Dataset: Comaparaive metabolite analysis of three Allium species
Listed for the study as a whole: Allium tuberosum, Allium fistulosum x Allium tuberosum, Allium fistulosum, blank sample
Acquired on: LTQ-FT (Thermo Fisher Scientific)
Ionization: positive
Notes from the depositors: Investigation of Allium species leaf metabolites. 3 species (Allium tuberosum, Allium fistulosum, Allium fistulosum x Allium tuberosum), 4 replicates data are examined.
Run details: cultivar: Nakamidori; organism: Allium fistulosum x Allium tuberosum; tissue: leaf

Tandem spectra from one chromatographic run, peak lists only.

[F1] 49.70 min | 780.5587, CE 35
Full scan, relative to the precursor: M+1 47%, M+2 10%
500.3842	100
501.6529	16
502.3922	65
520.1789	39
553.4503	23
597.3288	22
651.7603	16
720.3906	14
721.2263	16
744.9095	14

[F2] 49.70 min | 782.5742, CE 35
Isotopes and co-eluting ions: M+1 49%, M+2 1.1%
500.4365	22
501.4277	30
502.3512	100
503.3511	19
518.4451	7
519.4225	28
520.3950	42
521.4441	17
599.5936	9
751.5301	7

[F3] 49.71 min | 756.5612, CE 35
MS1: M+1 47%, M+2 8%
364.3867	6
418.4316	14
441.2657	36
478.4474	38
496.5236	75
500.4180	100
573.5244	12
709.8554	13
738.2963	10

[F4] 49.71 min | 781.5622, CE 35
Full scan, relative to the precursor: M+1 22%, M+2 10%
404.1733	15
500.2589	62
501.4915	51
502.3914	100
520.5076	40
553.2184	54
619.3115	22
654.2362	22
721.4000	83
735.7424	23

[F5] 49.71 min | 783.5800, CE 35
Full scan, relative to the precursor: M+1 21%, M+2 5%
446.3956	12
502.3964	100
503.4279	24
504.2725	14
519.2848	15
520.4008	56
599.5980	10
693.5638	8
700.5184	8
765.3265	11

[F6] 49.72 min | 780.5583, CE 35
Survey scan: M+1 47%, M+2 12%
425.2288	23
500.1249	94
500.7595	42
502.3381	100
505.1609	19
518.2695	66
520.3046	73
596.5577	19
721.3610	38
744.4365	22

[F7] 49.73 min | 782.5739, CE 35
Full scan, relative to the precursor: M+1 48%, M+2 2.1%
468.2523	7
500.3530	8
501.5333	16
502.4750	100
518.8524	19
520.3779	23
521.3942	7
566.3307	10
598.6337	12
703.7394	25

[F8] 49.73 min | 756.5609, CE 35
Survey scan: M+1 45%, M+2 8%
222.0047	24
283.0126	23
495.7666	55
496.4447	42
500.3273	100
601.5056	25
611.7145	25
645.9111	68
681.1940	28
731.1862	37

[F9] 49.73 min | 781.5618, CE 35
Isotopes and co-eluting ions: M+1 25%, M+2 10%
499.5378	7
500.3347	84
502.3723	100
503.3611	25
518.2170	44
520.1509	55
521.2389	41
582.3669	12
597.6996	15
598.4745	21

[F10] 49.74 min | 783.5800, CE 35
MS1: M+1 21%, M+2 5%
501.3737	9
502.4726	100
503.3305	48
520.3383	22
521.4970	7
571.5674	6
600.2593	7
615.6633	6
655.7712	6
711.3701	16

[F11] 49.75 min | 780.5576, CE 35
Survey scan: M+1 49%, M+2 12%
250.0681	14
269.0074	18
474.5443	33
500.3336	100
502.2900	17
518.3965	46
520.4772	49
597.3771	39
617.5893	16
720.3637	43

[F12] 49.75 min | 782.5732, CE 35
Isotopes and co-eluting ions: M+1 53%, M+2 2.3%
283.2583	14
379.9650	16
501.2725	17
502.4538	89
503.7314	14
518.9697	13
520.3491	100
521.5839	39
723.7742	13
766.5632	24

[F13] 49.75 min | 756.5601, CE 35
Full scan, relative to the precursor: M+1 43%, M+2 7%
420.9409	6
478.3840	100
487.2838	20
495.6755	12
496.2915	44
500.3533	56
614.6509	5
615.6322	6
698.2983	14
739.7838	8

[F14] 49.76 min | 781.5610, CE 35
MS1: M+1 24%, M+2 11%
299.9680	12
500.1908	69
501.5261	45
502.3222	77
503.4677	11
518.3021	100
520.3260	61
597.5345	28
737.6844	11
745.4661	14

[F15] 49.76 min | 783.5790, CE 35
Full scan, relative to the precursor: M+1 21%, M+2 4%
267.2235	4
500.5552	7
502.4146	100
519.1030	8
520.3776	49
522.4716	7
730.7256	9

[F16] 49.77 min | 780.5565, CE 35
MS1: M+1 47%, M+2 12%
356.8147	11
441.1745	10
500.3498	82
502.4258	100
518.3766	44
520.6661	16
555.4020	9
578.9436	14
597.5173	17
734.4903	9

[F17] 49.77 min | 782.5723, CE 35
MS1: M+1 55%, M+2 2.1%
396.3325	16
443.1460	9
502.5156	100
503.3537	20
519.2216	9
520.4628	36
554.2366	35
597.5014	23
659.7641	11
746.5637	9

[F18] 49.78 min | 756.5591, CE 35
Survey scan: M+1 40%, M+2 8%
253.0960	13
478.4007	48
496.3869	100
500.3724	70
538.3367	7
573.5557	19
614.7097	56
667.5844	10
681.4975	11
739.8207	6

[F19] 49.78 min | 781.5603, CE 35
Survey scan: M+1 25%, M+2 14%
350.1458	11
486.4136	6
500.5762	100
502.3712	78
503.5235	15
518.2976	70
519.2004	18
520.3163	43
652.3754	7
739.3105	27

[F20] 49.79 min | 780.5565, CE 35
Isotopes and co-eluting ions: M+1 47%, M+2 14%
336.8851	21
499.8499	21
500.4919	69
502.2642	100
503.2900	85
518.5077	67
520.5449	85
611.0540	19
671.3943	21
721.2792	27

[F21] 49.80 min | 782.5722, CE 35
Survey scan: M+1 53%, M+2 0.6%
394.2247	9
444.3824	20
501.3746	9
502.4774	100
503.4418	9
519.4547	25
520.4642	42
521.5356	17
720.2773	5
722.4241	7

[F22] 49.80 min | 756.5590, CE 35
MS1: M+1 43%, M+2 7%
223.1682	6
371.1427	4
396.1549	9
460.1006	4
478.3290	54
496.2935	36
500.3342	100
549.6077	17
573.3355	9
615.6841	4

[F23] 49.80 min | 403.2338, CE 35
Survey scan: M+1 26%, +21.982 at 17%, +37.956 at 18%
268.8220	7
272.8742	14
328.8301	100
360.8755	12

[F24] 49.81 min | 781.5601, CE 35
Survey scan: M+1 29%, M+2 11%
341.1885	36
405.0419	14
500.3973	100
501.7248	39
502.4180	100
503.4783	59
518.3248	66
520.2940	80
597.5373	48
698.3736	18

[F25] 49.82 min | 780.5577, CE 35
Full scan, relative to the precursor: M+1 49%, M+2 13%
434.0901	24
443.4389	11
500.3400	100
502.4702	90
503.5789	13
517.8502	12
520.2795	63
597.4666	23
721.6072	8
744.3676	38

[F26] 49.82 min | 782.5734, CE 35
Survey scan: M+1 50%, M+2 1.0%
317.2319	14
412.0823	5
500.8085	7
502.2190	100
503.3595	9
504.2581	13
518.3110	23
520.3748	48
521.6160	11
599.5588	21

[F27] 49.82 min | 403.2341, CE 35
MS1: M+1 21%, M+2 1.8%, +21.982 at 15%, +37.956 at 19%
213.0408	4
268.9341	5
272.9471	16
328.8677	100
360.9461	12

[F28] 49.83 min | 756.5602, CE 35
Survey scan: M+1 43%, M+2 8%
478.2980	33
496.5196	49
500.4016	100
516.7930	25
518.0676	29
530.2962	14
547.3139	8
696.5767	16
725.0522	37
736.9499	34

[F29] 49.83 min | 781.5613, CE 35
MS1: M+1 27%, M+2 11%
463.4262	7
500.3807	100
501.3672	7
502.3986	46
518.4331	60
519.8082	46
520.4680	66
521.2846	13
597.4745	13
721.4151	12

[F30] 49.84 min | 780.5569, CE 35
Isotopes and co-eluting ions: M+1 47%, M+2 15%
359.1270	10
500.1348	32
501.1608	14
502.3210	100
518.4369	29
520.2386	26
551.1212	10
720.2213	49
721.3295	9
734.1800	33

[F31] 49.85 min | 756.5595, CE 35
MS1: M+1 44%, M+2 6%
478.4193	20
496.2194	100
499.5866	7
500.2955	49
550.6154	38
573.7409	38
637.7159	13
697.4093	23
724.4162	13
733.4850	14

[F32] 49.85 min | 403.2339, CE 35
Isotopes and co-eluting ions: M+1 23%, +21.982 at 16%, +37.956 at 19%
213.0214	4
268.7080	6
272.9578	16
328.2847	9
328.8938	100
361.0495	14

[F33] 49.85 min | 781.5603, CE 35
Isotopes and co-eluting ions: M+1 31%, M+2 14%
441.4094	10
500.3013	79
501.2137	12
502.3806	100
518.3702	51
520.4285	84
597.4084	30
640.3588	14
669.8716	17
722.3279	17

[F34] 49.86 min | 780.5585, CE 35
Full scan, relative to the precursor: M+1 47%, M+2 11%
283.3212	21
459.1264	14
500.4055	100
502.5637	31
518.2812	33
520.3015	34
596.6883	16
720.0966	64
735.0981	15
743.6414	13

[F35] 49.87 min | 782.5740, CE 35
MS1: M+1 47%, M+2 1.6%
245.2690	38
500.2283	23
501.8426	41
520.3486	100
533.4827	27
582.2031	27
598.0457	27
612.0779	39
738.9702	39
759.8156	29

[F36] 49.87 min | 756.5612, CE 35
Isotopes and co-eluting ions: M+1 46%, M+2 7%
478.4886	65
494.4194	24
496.2385	100
500.0071	34
503.2372	15
573.5809	40
615.6580	12
706.4202	19
709.3743	15

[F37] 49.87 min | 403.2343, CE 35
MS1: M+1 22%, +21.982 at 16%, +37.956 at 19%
272.8517	16
328.9457	100
360.8815	12

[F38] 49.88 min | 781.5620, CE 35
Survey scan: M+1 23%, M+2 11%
474.7573	19
500.3082	70
501.6751	35
502.5229	82
518.2081	16
519.3749	17
520.7664	100
610.7667	19
626.6033	18
735.7206	25

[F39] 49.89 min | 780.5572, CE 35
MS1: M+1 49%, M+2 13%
343.0729	30
441.6763	25
500.5432	100
502.6807	23
518.4935	92
520.1843	91
596.2573	26
611.0274	28
721.3517	26
763.9849	52

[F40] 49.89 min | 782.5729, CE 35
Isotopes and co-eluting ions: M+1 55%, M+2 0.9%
500.4591	8
501.4100	7
502.3694	100
503.3163	16
519.1954	7
520.2810	32
521.2914	18
583.7125	14
691.6011	12
724.8404	6

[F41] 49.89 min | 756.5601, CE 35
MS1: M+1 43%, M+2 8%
279.2470	11
474.4769	14
478.3328	78
496.3740	56
500.3987	100
608.8184	10
613.7736	8
695.3428	20
723.7491	8
738.6037	34

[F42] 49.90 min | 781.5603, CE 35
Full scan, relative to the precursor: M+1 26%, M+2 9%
500.2014	33
500.8151	8
502.2749	100
503.3997	55
518.2282	13
520.3444	53
597.6325	38
602.8041	11
721.8704	14
762.9910	10

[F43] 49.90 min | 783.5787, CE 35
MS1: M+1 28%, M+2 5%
475.3957	13
502.3184	79
503.4338	55
519.3270	12
520.2847	100
521.2726	23
546.3019	19
600.3798	12
740.4872	17
765.3638	11

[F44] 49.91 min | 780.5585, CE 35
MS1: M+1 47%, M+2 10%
267.2796	15
328.8793	23
446.2433	19
500.4710	48
502.4617	100
518.2587	27
520.4226	61
697.7590	12
721.0994	28
736.3024	12

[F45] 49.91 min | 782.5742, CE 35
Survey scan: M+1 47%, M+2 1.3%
478.2794	17
501.1362	27
502.2671	100
519.7254	12
598.1572	7
599.7601	7
709.5466	11
718.2189	14
722.5347	11
764.3861	10

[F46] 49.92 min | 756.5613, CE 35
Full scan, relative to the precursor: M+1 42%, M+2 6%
406.0668	17
426.0079	36
473.2211	28
478.2269	81
496.4595	100
500.5909	87
518.2078	37
573.3831	13
617.1221	63
634.5623	23

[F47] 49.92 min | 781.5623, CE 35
404.1667	25
500.4009	56
502.5073	100
520.1910	59
520.8964	40
553.6961	26
581.7452	21
597.6542	25
721.3007	22
759.1529	33

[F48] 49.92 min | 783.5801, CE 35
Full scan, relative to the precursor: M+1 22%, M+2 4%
502.3425	72
503.0117	6
520.1645	100
521.4656	16
599.4925	8
639.3053	6
641.2471	5
685.3882	6
724.6235	5
757.5441	7

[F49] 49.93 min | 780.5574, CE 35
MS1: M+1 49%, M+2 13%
283.2203	23
498.2376	21
500.4601	65
501.3631	17
502.4024	100
518.1694	54
520.3297	85
595.8752	23
597.6373	29
710.4940	24

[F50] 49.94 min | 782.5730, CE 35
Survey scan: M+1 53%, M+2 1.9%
380.1948	15
450.6566	8
501.4648	9
502.4374	100
503.2243	8
504.5701	9
520.1811	86
520.7902	7
521.6718	19
722.5067	53

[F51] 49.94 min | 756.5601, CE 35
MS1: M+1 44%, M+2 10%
478.3065	51
496.4414	50
500.5799	100
502.3424	14
518.4371	36
597.2897	30
614.3298	23
615.3969	18
723.9728	21

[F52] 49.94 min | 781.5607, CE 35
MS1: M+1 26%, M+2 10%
478.4358	12
479.3642	19
500.4679	100
502.3605	59
503.4614	33
518.4684	36
520.4157	34
639.6677	9
721.2559	23
735.6929	10

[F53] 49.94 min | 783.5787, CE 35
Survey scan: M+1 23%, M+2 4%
338.1534	8
502.3808	100
503.1690	43
520.3868	46
535.8740	17
579.3832	19
599.5337	10
655.4244	18
709.7889	11
765.3994	9

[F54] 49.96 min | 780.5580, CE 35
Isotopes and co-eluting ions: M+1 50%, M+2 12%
282.1516	30
500.2101	100
502.4405	35
518.2261	33
520.3602	58
596.6317	31
597.6810	34
622.4839	31
719.8643	32
721.4267	64

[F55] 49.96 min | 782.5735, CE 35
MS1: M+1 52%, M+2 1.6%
421.3752	7
500.3807	14
501.3063	30
502.4362	100
503.3172	15
518.0598	21
519.9313	10
520.5367	32
599.3303	35
765.0084	19

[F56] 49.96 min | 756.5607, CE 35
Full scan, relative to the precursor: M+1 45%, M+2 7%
478.4500	65
496.3958	25
500.2787	100
502.3533	20
547.8455	43
594.0823	31
598.2233	31
608.2437	22
727.1977	19
730.7300	19

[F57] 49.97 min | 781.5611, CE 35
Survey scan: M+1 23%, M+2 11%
479.4036	22
500.4042	62
501.3878	20
502.2149	63
503.2521	30
518.3328	72
520.1997	100
538.4888	30
597.6508	42
721.4941	22

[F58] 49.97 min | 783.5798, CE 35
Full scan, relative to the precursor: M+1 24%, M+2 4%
406.1301	8
500.3989	11
502.3574	100
503.2570	46
520.3417	28
521.4522	25
640.4304	8
760.4887	19
765.3476	15
766.2148	12

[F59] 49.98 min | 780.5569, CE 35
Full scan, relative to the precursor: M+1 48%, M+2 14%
283.2392	26
370.7659	35
500.3504	80
501.3486	34
502.3219	100
518.3074	33
520.4804	44
697.3970	28
720.6555	64
744.7115	61

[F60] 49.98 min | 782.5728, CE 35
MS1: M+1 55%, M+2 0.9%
348.2988	10
501.4517	23
502.3895	100
503.4978	24
518.3270	12
520.3750	68
521.4658	21
553.7548	16
598.3741	8
750.1020	15
